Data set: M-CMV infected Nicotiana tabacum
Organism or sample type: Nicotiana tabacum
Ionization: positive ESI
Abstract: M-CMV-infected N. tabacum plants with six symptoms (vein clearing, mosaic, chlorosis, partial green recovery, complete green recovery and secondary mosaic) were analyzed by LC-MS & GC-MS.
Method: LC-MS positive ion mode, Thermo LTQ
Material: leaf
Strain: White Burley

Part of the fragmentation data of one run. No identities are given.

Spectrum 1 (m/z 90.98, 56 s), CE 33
	60.86 6
	61.83 9
	62.85 2
	72.03 1
	72.94 5
	90.88 100

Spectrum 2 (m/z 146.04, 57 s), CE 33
	59.92 7
	85.86 15
	86.87 53
	103.95 48
	104.97 2
	111.04 2
	126.96 5
	127.99 77
	128.92 39
	146.02 100

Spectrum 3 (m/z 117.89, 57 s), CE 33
	71.80 100
	117.97 29

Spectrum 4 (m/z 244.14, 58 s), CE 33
	111.96 100

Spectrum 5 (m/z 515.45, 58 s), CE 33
	179.00 2
	258.14 8
	284.10 13
	285.23 2
	297.27 7
	298.27 4
	310.15 3
	341.30 100
	342.24 21
	432.27 24
	433.36 6
	458.28 32
	459.41 8
	469.43 24
	470.47 6
	472.39 8
	473.37 2
	484.29 4
	497.40 24
	498.49 7

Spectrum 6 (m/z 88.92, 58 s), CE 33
	60.76 22
	88.87 100

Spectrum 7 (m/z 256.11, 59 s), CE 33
	123.97 100

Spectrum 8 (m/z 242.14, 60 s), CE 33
	224.85 100

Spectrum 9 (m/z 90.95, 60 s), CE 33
	60.75 5
	61.80 7
	62.90 2
	72.84 6
	74.02 1
	90.77 100

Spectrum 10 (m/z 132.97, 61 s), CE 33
	73.00 55
	85.89 5
	86.79 20
	100.91 100
	103.86 2
	113.85 10
	114.92 10
	133.05 13

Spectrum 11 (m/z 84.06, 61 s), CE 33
	83.86 100

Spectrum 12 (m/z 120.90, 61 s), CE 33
	60.74 11
	64.84 2
	71.98 4
	72.91 1
	73.91 4
	74.99 2
	75.88 1
	76.88 3
	89.02 2
	91.84 2
	93.01 18
	100.05 1
	100.92 1
	102.00 11
	102.93 16
	104.00 2
	104.93 1
	120.92 100

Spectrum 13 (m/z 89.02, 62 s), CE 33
	60.83 16
	88.93 100

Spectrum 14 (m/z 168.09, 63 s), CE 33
	150.01 100

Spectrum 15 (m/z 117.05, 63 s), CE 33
	58.86 2
	60.79 47
	68.87 2
	69.96 18
	70.94 3
	71.92 4
	72.92 2
	73.98 3
	74.96 3
	83.81 100
	84.87 15
	87.88 9
	88.99 5
	98.01 10
	98.98 36
	99.91 11
	116.85 53

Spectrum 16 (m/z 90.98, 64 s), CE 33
	60.90 5
	61.86 7
	72.94 4
	73.94 1
	90.82 100

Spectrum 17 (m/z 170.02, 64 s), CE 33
	123.89 100
	152.85 33

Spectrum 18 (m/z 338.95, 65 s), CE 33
	124.03 7
	153.16 5
	169.94 100

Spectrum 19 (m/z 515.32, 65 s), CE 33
	238.07 3
	258.16 7
	284.19 16
	295.17 12
	296.28 2
	297.26 6
	298.19 5
	310.19 3
	341.30 70
	342.24 16
	432.28 55
	433.25 14
	446.29 5
	458.21 100
	459.24 23
	469.34 17
	470.48 5
	472.38 35
	473.35 9
	484.37 7
	497.38 25
	498.49 7

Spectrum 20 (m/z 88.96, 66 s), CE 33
	60.94 16
	88.92 100

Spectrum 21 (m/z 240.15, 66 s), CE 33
	197.06 100
	198.17 12
	211.15 30
	212.19 4
	223.12 4

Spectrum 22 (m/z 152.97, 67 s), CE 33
	106.91 29
	135.97 100

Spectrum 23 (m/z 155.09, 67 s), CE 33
	106.94 8
	108.06 29
	108.95 24
	136.01 7
	136.97 100
	138.02 75

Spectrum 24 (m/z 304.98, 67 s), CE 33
	136.02 6
	153.09 100

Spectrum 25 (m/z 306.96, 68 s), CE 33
	135.97 2
	153.00 98
	153.92 100
	154.91 10
	208.71 4
	226.65 7
	260.01 3
	261.08 4
	262.13 3
	271.36 2
	288.15 13
	289.00 25
	289.85 3
	297.05 4

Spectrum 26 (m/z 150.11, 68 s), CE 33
	103.85 31
	105.92 2
	123.00 3
	131.94 19
	132.90 100
	149.99 2

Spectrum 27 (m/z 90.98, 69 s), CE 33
	60.90 7
	61.88 8
	62.85 2
	72.91 5
	90.94 100

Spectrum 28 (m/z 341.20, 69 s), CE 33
	163.01 6
	179.14 9
	239.97 2
	258.03 36
	259.15 6
	266.07 3
	272.10 6
	284.17 100
	285.12 16
	295.22 8
	297.21 8
	298.19 22
	299.14 4
	310.28 11

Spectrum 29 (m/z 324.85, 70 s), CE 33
	112.09 19
	145.10 11
	163.14 99
	171.05 10
	191.92 12
	195.05 11
	210.22 12
	213.10 13
	240.34 11
	242.36 11
	251.07 12
	253.32 29
	257.89 35
	261.43 11
	263.20 23
	278.18 15
	279.04 18
	293.63 16
	302.78 10
	306.21 100
	307.15 55
	308.50 12

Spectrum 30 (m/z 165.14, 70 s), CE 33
	83.88 6
	84.82 7
	95.03 2
	105.90 24
	106.93 47
	119.94 3
	121.00 11
	130.20 2
	131.15 14
	132.20 27
	132.93 100
	133.95 6

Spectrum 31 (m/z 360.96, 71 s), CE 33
	130.91 5
	160.89 7
	162.04 17
	162.98 100
	185.10 8
	198.14 7
	199.13 26
	213.17 6
	247.84 4
	276.46 4
	296.06 6
	296.94 4
	314.26 29
	315.27 7
	317.22 5
	322.07 7
	324.03 20
	324.88 24
	342.17 18
	343.16 32
	344.18 15
	351.76 4

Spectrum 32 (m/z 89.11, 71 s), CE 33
	60.83 13
	88.88 100

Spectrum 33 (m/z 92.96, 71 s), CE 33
	83.46 5
	92.91 100

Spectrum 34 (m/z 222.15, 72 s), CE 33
	112.89 9
	169.06 12
	186.82 100
	204.09 11
	204.88 13

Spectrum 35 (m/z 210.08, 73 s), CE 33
	175.00 5
	192.99 100

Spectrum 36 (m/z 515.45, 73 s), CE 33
	179.01 3
	258.15 9
	284.15 16
	285.14 3
	295.37 3
	297.29 10
	298.32 5
	310.18 3
	341.25 100
	342.29 20
	432.27 44
	433.30 10
	446.31 3
	458.27 68
	459.43 15
	469.43 19
	470.47 5
	472.31 17
	473.41 4
	484.27 4
	497.41 22
	498.50 5

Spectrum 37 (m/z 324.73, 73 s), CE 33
	99.91 28
	163.20 100
	188.14 17
	231.98 13
	247.08 13
	257.72 16
	261.49 16
	277.39 13
	278.43 12
	280.28 17
	282.27 15
	287.46 31
	289.19 12
	291.98 62
	293.04 23
	296.85 30
	304.33 20
	305.82 47
	306.45 91
	307.32 49
	308.34 24
	310.72 18

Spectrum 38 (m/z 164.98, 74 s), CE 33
	83.92 6
	84.86 6
	105.87 20
	107.00 45
	119.94 3
	121.05 10
	129.88 2
	131.02 13
	132.15 27
	132.97 100
	134.01 5

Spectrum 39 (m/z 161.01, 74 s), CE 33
	118.03 1
	119.05 1
	132.16 1
	132.91 1
	146.10 1
	158.86 1
	161.08 100

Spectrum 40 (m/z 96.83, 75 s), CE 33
	68.97 2
	96.90 100

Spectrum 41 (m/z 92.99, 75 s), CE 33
	57.03 4
	73.97 2
	74.97 10
	82.97 6
	92.92 100

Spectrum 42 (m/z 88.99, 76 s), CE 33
	60.75 14
	88.85 100

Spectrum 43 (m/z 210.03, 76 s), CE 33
	174.81 5
	192.97 100

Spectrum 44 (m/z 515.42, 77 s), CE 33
	341.20 11
	342.28 3
	432.29 10
	433.31 2
	458.28 11
	459.29 3
	469.35 100
	470.41 28
	472.38 3
	497.42 8

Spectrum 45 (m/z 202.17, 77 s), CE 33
	61.91 7
	101.98 100
	145.97 11
	184.11 2

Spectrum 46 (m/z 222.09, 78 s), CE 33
	113.04 9
	169.09 10
	175.19 3
	186.78 100
	189.89 2
	203.35 3
	204.12 11
	204.91 16
	214.21 2

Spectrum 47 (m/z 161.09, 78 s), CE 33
	107.01 3
	117.99 1
	119.12 1
	130.00 1
	131.92 1
	132.95 1
	141.92 1
	143.04 1
	144.03 10
	146.10 1
	159.11 1
	161.05 100

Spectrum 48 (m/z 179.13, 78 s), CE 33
	120.01 4
	129.95 7
	131.93 100
	133.03 10
	148.02 17
	161.05 5
	162.09 5

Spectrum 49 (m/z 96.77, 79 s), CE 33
	67.84 1
	68.97 1
	96.90 100

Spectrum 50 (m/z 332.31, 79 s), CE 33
	152.12 6
	170.14 9
	314.09 100
	315.13 16

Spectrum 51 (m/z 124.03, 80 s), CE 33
	67.76 2
	106.43 8
	107.07 100
	123.85 62

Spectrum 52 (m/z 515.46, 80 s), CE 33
	238.15 2
	252.04 3
	258.18 5
	284.13 12
	285.10 2
	295.26 10
	297.33 5
	298.27 4
	341.29 43
	342.23 8
	432.33 50
	433.34 10
	446.28 5
	458.39 100
	459.39 22
	469.35 14
	470.31 4
	472.26 31
	473.28 8
	484.43 7
	497.27 20
	498.28 5

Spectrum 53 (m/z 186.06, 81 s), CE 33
	140.01 22
	168.24 6
	169.05 100

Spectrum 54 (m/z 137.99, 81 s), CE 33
	120.99 100

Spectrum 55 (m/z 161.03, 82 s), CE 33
	106.00 4
	106.97 26
	117.84 2
	129.99 2
	132.05 10
	143.97 100
	161.12 31

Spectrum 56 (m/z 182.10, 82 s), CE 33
	133.92 2
	135.97 25
	164.93 100

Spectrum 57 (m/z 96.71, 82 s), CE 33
	95.98 59
	96.93 100

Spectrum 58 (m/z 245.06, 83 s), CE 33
	112.86 100

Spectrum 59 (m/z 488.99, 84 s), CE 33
	245.08 100
	472.56 11

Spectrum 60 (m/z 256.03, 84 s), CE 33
	237.32 3
	238.97 100

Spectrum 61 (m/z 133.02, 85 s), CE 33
	72.88 49
	85.83 8
	86.98 20
	88.79 12
	100.83 93
	103.82 5
	104.85 6
	113.94 19
	114.91 10
	131.06 4
	132.95 100

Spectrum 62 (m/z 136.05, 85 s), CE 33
	88.99 20
	89.89 2
	106.89 6
	109.01 2
	118.82 100
	135.94 74

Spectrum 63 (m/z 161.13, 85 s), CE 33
	106.08 6
	106.88 24
	117.93 3
	129.93 4
	131.97 8
	142.98 3
	143.94 100
	146.02 4
	161.07 11
